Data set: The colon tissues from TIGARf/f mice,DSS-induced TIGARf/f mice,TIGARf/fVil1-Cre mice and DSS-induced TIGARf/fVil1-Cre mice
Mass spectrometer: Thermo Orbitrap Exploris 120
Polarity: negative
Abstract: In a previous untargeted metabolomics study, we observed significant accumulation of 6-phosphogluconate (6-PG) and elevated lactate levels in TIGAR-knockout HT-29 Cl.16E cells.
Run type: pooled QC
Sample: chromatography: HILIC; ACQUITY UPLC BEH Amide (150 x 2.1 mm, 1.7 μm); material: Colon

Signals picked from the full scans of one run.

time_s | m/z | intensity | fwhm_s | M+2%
82 | 119.976 | 3.3e5 | 4 | -
82 | 166.015 | 3.3e5 | 4 | -
82 | 283.228 | 3.0e5 | 2 | -
82 | 248.166 | 2.7e5 | 1 | -
82 | 239.165 | 2.4e5 | 2 | -
82 | 789.508 | 2.3e5 | 5 | -
82 | 881.497 | 2.3e5 | 2 | -
82 | 765.470 | 2.2e5 | 1 | -
82 | 287.140 | 1.6e5 | 31 | -
82 | 897.490 | 1.5e5 | 2 | -
83 | 213.150 | 8.7e5 | 2 | -
83 | 206.086 | 7.3e5 | 1 | -
83 | 361.199 | 6.6e5 | 1 | -
83 | 743.486 | 6.2e5 | 2 | -
83 | 273.134 | 6.1e5 | 1 | -
83 | 462.326 | 5.9e5 | 1 | -
83 | 460.310 | 5.1e5 | 1 | -
83 | 381.337 | 5.0e5 | 2 | -
83 | 253.108 | 4.1e5 | 2 | -
83 | 334.206 | 4.1e5 | 1 | -
83 | 851.505 | 3.9e5 | 2 | -
83 | 222.002 | 3.7e5 | 1 | -
83 | 709.503 | 3.7e5 | 1 | -
83 | 249.032 | 3.0e5 | 1 | -
83 | 474.326 | 2.5e5 | 1 | -
83 | 133.051 | 2.3e5 | 1 | -
83 | 853.519 | 2.2e5 | 1 | -
83 | 741.470 | 1.7e5 | 1 | -
83 | 567.367 | 5.4e5 | 1 | -
83 | 351.215 | 5.4e5 | 1 | -
83 | 203.082 | 5.4e5 | 2 | -
83 | 518.323 | 5.0e5 | 1 | -
83 | 233.155 | 3.5e5 | 3 | -
83 | 434.296 | 3.4e5 | 1 | -
83 | 597.351 | 3.1e5 | 1 | -
83 | 225.150 | 2.9e5 | 3 | -
83 | 199.134 | 2.9e5 | 3 | -
83 | 245.057 | 2.9e5 | 6 | -
83 | 257.212 | 2.5e5 | 2 | -
83 | 207.139 | 2.4e5 | 3 | -
83 | 355.321 | 2.2e5 | 1 | -
83 | 251.165 | 2.2e5 | 2 | -
83 | 283.191 | 1.6e5 | 2 | -
83 | 353.269 | 1.6e5 | 1 | -
83 | 243.160 | 1.4e5 | 2 | -
83 | 80.965 | 1.1e6 | 2 | -
83 | 149.061 | 8.7e5 | 1 | -
83 | 327.290 | 5.2e5 | 1 | -
83 | 311.223 | 5.2e5 | 2 | -
83 | 750.507 | 5.2e5 | 1 | -
83 | 311.151 | 5.0e5 | 1 | -
83 | 406.263 | 4.8e5 | 1 | -
83 | 776.523 | 4.7e5 | 1 | -
83 | 313.181 | 4.7e5 | 1 | -
83 | 774.506 | 3.5e5 | 1 | -
83 | 790.504 | 3.0e5 | 1 | -
83 | 335.223 | 2.8e5 | 2 | -
83 | 185.118 | 2.8e5 | 1 | -
83 | 766.505 | 2.3e5 | 1 | -
83 | 353.306 | 2.3e5 | 1 | -
83 | 332.174 | 2.2e5 | 2 | -
83 | 317.212 | 2.1e5 | 4 | -
83 | 531.322 | 1.9e5 | 1 | -
83 | 285.134 | 1.9e5 | 3 | -
83 | 265.181 | 1.8e5 | 3 | -
83 | 778.538 | 1.6e5 | 1 | -
83 | 229.181 | 1.5e5 | 2 | -
83 | 481.163 | 1.5e5 | 2 | -
83 | 404.247 | 1.5e5 | 1 | -
83 | 359.222 | 1.5e5 | 4 | -
83 | 267.160 | 1.4e5 | 1 | -
84 | 313.238 | 1.1e6 | 2 | -
84 | 321.243 | 9.3e5 | 1 | -
84 | 277.144 | 8.9e5 | 2 | -
84 | 347.259 | 8.6e5 | 1 | -
84 | 190.051 | 7.2e5 | 4 | -
84 | 267.197 | 5.2e5 | 2 | -
84 | 243.197 | 4.6e5 | 2 | -
84 | 427.197 | 4.5e5 | 1 | -
84 | 361.238 | 4.5e5 | 1 | -
84 | 99.009 | 3.9e5 | 2 | -
84 | 804.360 | 3.7e5 | 1 | -
84 | 291.160 | 3.7e5 | 1 | -
84 | 547.327 | 3.5e5 | 1 | -
84 | 263.165 | 3.4e5 | 1 | -
84 | 429.301 | 3.2e5 | 1 | -
84 | 321.220 | 3.1e5 | 1 | -
84 | 341.269 | 2.9e5 | 2 | -
84 | 323.259 | 2.9e5 | 1 | -
84 | 345.243 | 2.4e5 | 1 | -
84 | 697.392 | 2.3e5 | 1 | -
84 | 325.275 | 2.3e5 | 1 | -
84 | 483.311 | 2.2e5 | 1 | -
84 | 323.223 | 2.1e5 | 2 | -
84 | 373.259 | 1.9e5 | 1 | -
84 | 253.181 | 1.8e5 | 1 | -
84 | 327.254 | 1.7e5 | 2 | -
84 | 191.108 | 1.7e5 | 2 | -
84 | 172.040 | 1.5e5 | 2 | -
84 | 455.315 | 1.4e5 | 1 | -
